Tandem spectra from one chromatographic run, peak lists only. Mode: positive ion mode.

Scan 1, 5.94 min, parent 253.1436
81.0705 24
93.0704 28
95.0497 27
95.0861 28
97.0653 21
99.0445 31
105.0704 23
107.0860 32
109.0652 29
109.1016 21
111.0808 20
113.0601 22
119.0858 32
121.1015 20
123.0807 39
133.1015 31
135.0805 22
137.0598 20
137.0963 23
147.0806 21
147.1170 29
151.0755 20
157.1014 18
161.0961 20
165.0911 19
175.1118 34
189.1275 32
193.0860 24
193.1225 41
195.1019 18
207.1019 22
207.1380 33
217.1224 37
235.1329 82
235.1685 26
253.1423 100

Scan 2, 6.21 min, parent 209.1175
79.0548 15
81.0705 27
83.0498 17
84.9603 25
91.0546 15
93.0704 31
95.0496 19
95.0860 29
97.0653 14
105.0703 21
107.0859 49
109.0651 28
109.1015 33
119.0858 17
121.0650 19
121.1015 51
123.0808 20
131.0856 23
133.1012 29
135.0805 30
135.1168 21
137.0597 15
145.1013 24
147.1166 14
149.0962 46
149.1325 24
151.0755 23
151.1118 18
163.0755 20
163.1117 40
167.1068 17
173.1326 21
191.0703 31
191.1067 41
191.1431 33
209.1163 100

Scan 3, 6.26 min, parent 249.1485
81.0707 7
83.0497 7
87.0447 7
93.0703 9
95.0496 16
95.0860 8
105.0705 7
107.0860 11
109.0651 10
119.0859 7
121.0649 9
121.1016 7
123.0810 9
131.0856 7
133.1015 7
135.0806 7
145.1013 10
147.0805 7
149.0963 7
159.0439 8
161.0962 9
163.0390 9
165.0660 14
175.1115 7
185.0963 7
189.0912 9
189.1271 11
191.1067 7
195.0809 7
203.1064 8
203.1436 11
207.1380 7
213.0913 13
231.1017 20
231.1378 19
249.1475 100

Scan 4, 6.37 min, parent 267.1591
81.0705 21
93.0704 19
95.0861 26
99.0445 25
105.0702 15
107.0859 22
109.0652 27
109.1016 19
113.0601 18
119.0858 23
121.0651 17
121.1016 18
123.0807 32
133.1015 22
135.0806 21
137.0963 19
139.0753 15
145.1013 17
149.0959 15
151.0754 25
161.0961 24
161.1325 18
163.0753 19
165.0912 16
179.1068 20
189.1273 24
203.1428 26
207.1015 27
207.1373 19
209.1166 17
221.1166 22
221.1531 22
231.1379 37
249.1123 21
249.1489 83
267.1577 100

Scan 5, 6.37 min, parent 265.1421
81.0705 6
93.0706 6
95.0861 7
97.0652 7
99.0445 5
105.0706 5
107.0860 8
109.0652 8
109.1015 5
111.0444 5
119.0858 8
121.1017 5
123.0808 8
125.0600 6
133.1013 5
135.0809 6
137.0961 5
145.1012 5
147.0803 5
149.0961 5
159.1171 7
161.0961 5
163.1117 5
165.0913 6
173.0965 5
187.1119 6
191.1069 6
201.1277 6
205.0862 5
205.1226 9
219.1381 9
229.1230 6
247.0967 5
247.1327 13
247.1696 6
265.1403 100

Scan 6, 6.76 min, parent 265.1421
81.0705 7
93.0705 7
95.0497 5
95.0861 8
105.0703 7
107.0861 8
109.0653 9
109.1018 6
111.0443 5
119.0858 8
121.1014 6
123.0807 10
135.0806 6
145.1013 7
147.0802 6
149.0963 6
159.1171 8
161.0963 6
163.1117 5
165.0913 5
177.0914 5
177.1273 6
187.1122 7
191.0703 10
193.0497 11
195.0654 7
201.1277 6
205.1223 12
207.0655 18
211.0605 10
219.1383 9
229.1228 8
247.0960 7
247.1329 17
247.1693 11
265.1421 100

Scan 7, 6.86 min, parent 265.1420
81.0705 10
93.0704 7
95.0499 7
95.0861 8
97.0652 6
99.0444 6
100.0763 5
105.0704 7
107.0860 11
109.0655 8
109.1019 5
111.0444 6
111.0809 5
119.0496 13
119.0860 10
121.0650 7
121.1017 7
123.0808 9
131.0859 5
133.1013 6
135.0812 6
137.0962 6
145.1015 8
147.0802 5
149.0965 7
159.1172 9
163.1121 8
177.1274 5
191.1069 5
205.1224 11
219.1376 8
229.1227 6
247.0954 5
247.1324 12
247.1697 12
265.1429 100

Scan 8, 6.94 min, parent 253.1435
81.0705 44
93.0704 29
95.0498 21
95.0860 34
97.0654 23
98.9847 58
99.0445 24
105.0704 26
107.0859 43
109.0652 31
109.1016 31
119.0859 38
121.1016 31
123.0808 31
125.0962 22
127.0158 44
133.1015 35
135.0806 24
137.0963 23
147.1170 32
149.0961 21
151.0752 25
155.0469 54
159.1169 19
161.0961 20
175.1119 29
179.1069 30
189.1274 20
193.1225 32
207.1019 21
207.1384 29
217.1224 26
217.1584 28
235.1332 53
235.1692 43
253.1423 100

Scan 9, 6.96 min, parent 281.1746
81.0705 18
93.0704 15
95.0496 17
95.0861 21
97.0653 21
99.0446 12
101.0603 12
105.0704 11
107.0859 19
109.0652 36
109.1016 15
113.0603 11
119.0857 14
121.1015 16
123.0807 100
125.0597 14
127.0754 13
133.1013 14
135.0806 12
137.0599 13
137.0961 14
139.0755 13
140.0830 11
147.0804 11
151.0757 17
161.0963 11
179.1065 12
205.1225 11
217.1221 11
221.1162 12
235.1331 11
235.1695 11
245.1539 21
263.1281 14
263.1646 35
281.1732 92

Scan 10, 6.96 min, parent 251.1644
81.0706 20
93.0703 19
95.0498 21
95.0861 20
99.0446 20
105.0704 18
107.0860 26
109.0652 27
109.1016 17
119.0495 27
119.0859 23
121.0652 14
121.1014 23
123.0807 26
131.0856 21
133.1013 44
135.0807 18
145.1015 22
147.1169 21
149.0964 20
151.0757 13
159.1167 19
163.1118 20
173.0968 13
173.1326 36
175.1116 21
187.1481 13
191.1069 22
191.1432 20
193.1225 19
205.1223 20
209.1173 14
215.1432 20
233.1182 21
233.1535 62
251.1632 100

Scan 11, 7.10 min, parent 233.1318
100.0761 100
116.0531 4
173.0363 14
219.0570 51

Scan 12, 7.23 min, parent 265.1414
81.0706 5
83.0498 5
85.0657 4
93.0706 5
95.0860 6
99.0449 4
105.0703 4
107.0860 8
109.0651 6
109.1017 4
111.0446 4
119.0495 9
119.0858 6
121.0654 4
121.1015 5
123.0805 5
131.0856 4
133.1014 4
135.0809 5
137.0965 4
145.1013 4
147.0804 3
147.1166 3
159.1163 4
163.1120 4
173.1336 4
181.0853 4
201.1274 4
205.1227 6
207.1363 7
219.1380 6
220.1777 9
229.1233 4
247.1330 10
247.1698 7
265.1419 100

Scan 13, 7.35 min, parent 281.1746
81.0705 19
85.0653 10
93.0704 15
95.0497 12
95.0860 18
97.0651 13
99.0446 15
105.0703 14
107.0860 19
109.0651 17
109.1016 18
111.0806 11
119.0859 18
121.1014 15
123.0807 20
133.1014 14
135.0804 13
137.0962 16
139.0754 11
147.1170 11
151.0757 12
151.1122 13
161.0959 14
161.1326 10
163.0754 14
165.0910 13
179.0705 13
179.1063 13
207.1005 10
217.1592 15
221.1520 10
235.1688 11
245.1538 28
263.1286 12
263.1645 47
281.1731 100

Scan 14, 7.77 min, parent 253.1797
79.0549 10
81.0705 32
83.0861 12
85.0654 13
91.0548 11
93.0704 24
95.0496 10
95.0860 32
97.0653 16
97.1016 13
105.0703 16
107.0859 25
109.0652 12
109.1015 33
111.0807 13
119.0858 24
121.1014 23
123.0808 19
123.1172 11
125.0963 10
133.1013 25
135.1168 15
137.0961 14
147.1171 18
149.0599 21
151.1117 11
159.1166 15
161.1328 13
175.1481 12
179.1069 10
189.1276 11
207.1378 10
217.1587 14
235.1329 23
235.1690 32
253.1786 100

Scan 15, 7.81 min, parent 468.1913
83.0497 13
117.0103 11
135.0206 6
147.0206 6
165.0311 27
175.0155 27
181.0261 4
227.0468 4
231.0782 6
275.0676 13
313.1204 5
321.0286 10
331.1304 68
339.0392 11
377.0914 29
387.1930 9
395.1020 100
433.1533 9
451.1646 35

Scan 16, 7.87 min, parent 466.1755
83.0498 12
337.0237 62
393.0864 100
449.1490 11

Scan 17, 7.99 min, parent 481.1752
83.0498 38
101.0602 4
113.0002 5
117.0104 17
135.0207 7
147.0207 8
147.1167 5
165.0312 65
175.0155 39
181.0260 25
195.0418 36
227.0469 10
231.0782 10
275.0679 17
313.1197 16
321.0284 11
331.1306 100
339.0394 11
369.0513 3
369.1824 14
377.0913 42
387.1931 22
395.1019 82
425.1125 45
433.1540 22
451.1646 49
481.1750 81

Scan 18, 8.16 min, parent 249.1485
81.0705 8
85.0654 8
91.0546 6
93.0704 8
95.0496 8
95.0860 11
105.0702 10
107.0861 14
109.0651 8
109.1015 6
119.0493 8
119.0857 10
121.1012 11
123.0443 11
123.0809 7
129.0701 6
131.0857 8
133.1012 13
135.0805 6
143.0495 6
149.0965 8
157.0646 8
161.0961 7
161.1325 7
175.0753 30
185.1326 6
189.0910 11
189.1277 12
191.1063 6
203.0708 8
203.1432 10
207.1011 6
231.1032 6
231.1390 13
231.1736 6
249.1469 100

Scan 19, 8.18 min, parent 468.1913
83.0498 13
117.0103 11
135.0206 4
147.0207 5
165.0312 17
175.0155 23
181.0261 6
227.0466 4
231.0780 6
275.0679 10
313.1202 4
321.0289 7
331.1306 71
338.0274 5
339.0314 13
369.1823 4
377.0918 22
387.1931 27
394.0898 6
395.0989 54
433.1541 24
451.1643 100

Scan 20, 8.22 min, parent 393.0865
83.0498 44
91.0549 3
95.0861 4
98.9848 3
141.0701 3
149.0236 3
151.0158 8
159.0810 6
163.0155 5
175.0156 9
227.0469 5
337.0237 100
393.0866 57

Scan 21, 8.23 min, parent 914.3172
83.0498 4
337.0236 44
393.0864 100
449.1490 45

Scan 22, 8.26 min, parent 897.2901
83.0498 8
337.0238 53
393.0865 100
449.1493 16

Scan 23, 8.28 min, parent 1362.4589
337.0234 33
393.0865 100
449.1491 57

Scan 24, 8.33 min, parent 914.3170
83.0498 4
337.0235 37
393.0865 100
449.1485 49

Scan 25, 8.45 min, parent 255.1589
81.0705 14
83.0862 7
93.0704 8
94.0656 7
95.0860 17
97.0652 6
99.0445 5
107.0859 13
108.0812 10
109.0653 7
109.1015 27
111.0808 8
113.0965 5
119.0496 5
119.0859 5
121.1015 11
122.0602 6
123.0808 8
123.1171 8
125.0964 8
133.1014 5
135.0805 9
135.1169 9
137.0963 8
139.0755 20
149.1327 14
151.1481 11
153.0909 5
167.1432 9
177.1280 5
191.1432 7
195.1380 100
219.1378 6
237.1492 10
237.1847 12
255.1569 72

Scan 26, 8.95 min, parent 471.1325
84.9603 4
93.0704 3
95.0859 4
98.9758 46
105.0704 6
109.0655 3
116.9863 33
119.0498 3
119.0859 4
124.9911 21
134.9965 13
135.0806 3
143.0016 100
147.0804 3
161.0121 57
170.9968 4
173.0123 5
185.0121 54
203.0232 12
219.0327 7
221.0502 4
237.0438 20
245.0482 15
251.0598 7
263.0591 21
281.0696 14
299.0804 3
305.0699 4
351.0751 11
425.1268 34
443.1378 46
461.1487 6
471.1333 65

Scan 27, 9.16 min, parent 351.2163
81.0342 18
81.0705 14
93.0705 10
95.0497 11
95.0861 18
99.0447 9
105.0706 13
107.0860 16
109.0651 37
109.1017 13
111.0810 12
119.0860 10
121.1017 16
123.0808 80
123.1172 9
125.0966 8
127.0756 28
131.0856 10
133.1015 9
135.0806 8
137.0963 9
139.0755 8
141.0911 12
142.0943 13
145.1012 15
159.1171 9
163.1124 17
191.1070 12
209.1172 41
219.1381 9
261.1486 17
279.1589 15
291.1962 15
315.1958 12
333.2062 34
351.2150 100

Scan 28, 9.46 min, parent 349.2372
81.0705 34
83.0861 18
93.0706 27
95.0860 39
99.0808 18
105.0704 40
107.0859 42
109.0652 37
109.1016 38
111.0810 39
119.0860 22
121.1014 18
123.0807 100
125.0964 18
127.0756 57
131.0859 24
133.1013 19
135.1169 19
137.0964 19
145.1013 23
147.1169 26
149.0962 16
155.1067 19
159.1174 21
161.1332 18
163.1117 22
165.1275 18
177.1268 19
189.1277 14
201.1278 14
207.1382 29
219.1378 38
273.1848 18
291.1953 36
331.2275 21
349.2362 51

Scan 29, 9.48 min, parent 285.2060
79.0549 13
81.0706 31
83.0861 27
85.0655 12
85.1017 20
91.0548 16
93.0704 31
95.0498 11
95.0860 37
97.0653 14
97.1016 14
105.0703 16
107.0859 23
109.1016 33
111.0807 16
113.0601 13
113.0966 21
119.0858 26
121.1015 31
123.0804 13
123.1172 14
125.0965 11
133.1013 39
135.1168 15
137.0962 18
139.1120 15
147.1169 19
151.1118 14
165.0909 13
203.1796 22
213.1640 11
221.1900 61
231.1739 11
249.1850 100
267.1957 45
285.2044 96

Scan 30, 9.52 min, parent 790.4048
83.0497 6
175.0155 23
231.0781 6
275.0677 10
331.1304 100
387.1931 86

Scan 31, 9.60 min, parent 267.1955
79.0548 18
81.0705 60
83.0861 27
85.0653 18
91.0547 19
93.0704 41
95.0496 18
95.0860 72
97.0653 24
97.1016 21
105.0701 24
107.0859 53
109.0652 25
109.1016 86
111.0809 19
119.0494 93
119.0857 39
121.0648 20
121.1015 49
123.0807 40
123.1169 39
133.1012 41
135.1169 45
137.0963 25
137.1328 17
147.1170 35
161.1327 22
165.0909 22
175.1478 19
189.1639 18
203.1797 18
221.1900 53
231.1742 20
249.1487 20
249.1851 100
267.1982 70

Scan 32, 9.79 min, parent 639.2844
81.0704 2
83.0497 46
91.0545 2
95.0859 2
107.0859 2
109.0653 2
109.1016 3
119.0496 5
119.0860 2
123.0811 2
129.0698 2
133.1013 2
135.1168 3
147.0807 3
147.1167 7
163.1123 2
173.1325 2
175.0156 10
181.0261 64
187.0154 3
215.0469 16
227.0467 15
239.0477 3
253.1004 4
257.0576 5
267.0788 4
271.1098 7
283.1086 10
297.0897 2
313.1200 51
323.1420 3
353.1511 24
369.1826 55
527.1602 5
583.2216 51
639.2841 100

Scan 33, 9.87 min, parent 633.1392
79.0548 5
81.0706 13
83.0499 7
93.0704 7
95.0499 11
95.0861 13
97.0653 6
99.0450 7
105.0704 12
107.0861 12
109.0656 10
109.1018 13
111.0444 6
113.0602 10
119.0496 14
119.0859 9
121.0654 6
121.1017 12
123.0809 12
123.1172 7
125.0963 7
127.0752 5
131.0856 5
133.1013 11
135.0808 6
135.1174 8
139.0757 6
139.1121 9
145.1013 5
149.0958 6
149.1329 5
151.0760 5
151.1133 5
161.1322 6
163.1119 6
633.1392 100

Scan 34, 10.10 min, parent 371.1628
85.0653 8
175.0154 72
231.0780 14
259.0729 16
315.1353 100
371.1611 7

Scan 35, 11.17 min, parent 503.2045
128.9232 4
170.9697 7
179.0159 11
235.0787 73
267.1050 14
291.1413 88
323.1674 20
331.0225 18
387.0849 100
419.1106 4
429.1304 5

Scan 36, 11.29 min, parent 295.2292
182.0964 8
196.1123 23
210.1278 100
224.1434 58
238.1591 6
252.1748 6
266.1904 24

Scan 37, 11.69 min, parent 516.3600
249.0674 16
305.1301 37
361.1927 100
417.2554 44
473.3181 30

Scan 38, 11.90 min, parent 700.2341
91.0579 71
93.0372 4
149.0447 10
167.0557 13
223.0637 23
225.0428 22
227.0226 3
239.0955 5
268.9780 15
281.0521 10
283.0305 5
285.0095 60
297.0831 5
299.0618 77
303.0200 11
341.0154 4
342.9978 4
344.9779 4
355.0699 100
358.9843 3
359.0283 51
371.1018 27
373.0810 14
429.0884 22
445.1198 5

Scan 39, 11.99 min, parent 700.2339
91.0579 68
114.0736 4
149.0451 11
167.0553 17
223.0638 21
225.0426 28
239.0956 5
268.9786 13
281.0514 11
283.0302 6
285.0097 55
297.0827 6
299.0616 75
303.0197 9
324.9867 3
342.9979 7
355.0700 100
359.0290 49
371.1016 25
373.0807 12
429.0908 18
445.1223 5

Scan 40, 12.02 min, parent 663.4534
327.0779 30
383.1406 44
439.2032 63
495.2659 100
551.3284 47
607.3910 26
663.4537 6

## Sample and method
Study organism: Lingulodinium
Instrument: Q Exactive
Preparation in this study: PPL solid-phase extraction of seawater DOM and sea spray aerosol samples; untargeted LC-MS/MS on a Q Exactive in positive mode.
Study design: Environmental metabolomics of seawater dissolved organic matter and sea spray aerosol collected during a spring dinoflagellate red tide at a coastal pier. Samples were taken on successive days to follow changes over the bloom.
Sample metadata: method: positive mode; material: sea spray aerosol (PPL extracted); setting: coastal pier, red tide bloom
Title: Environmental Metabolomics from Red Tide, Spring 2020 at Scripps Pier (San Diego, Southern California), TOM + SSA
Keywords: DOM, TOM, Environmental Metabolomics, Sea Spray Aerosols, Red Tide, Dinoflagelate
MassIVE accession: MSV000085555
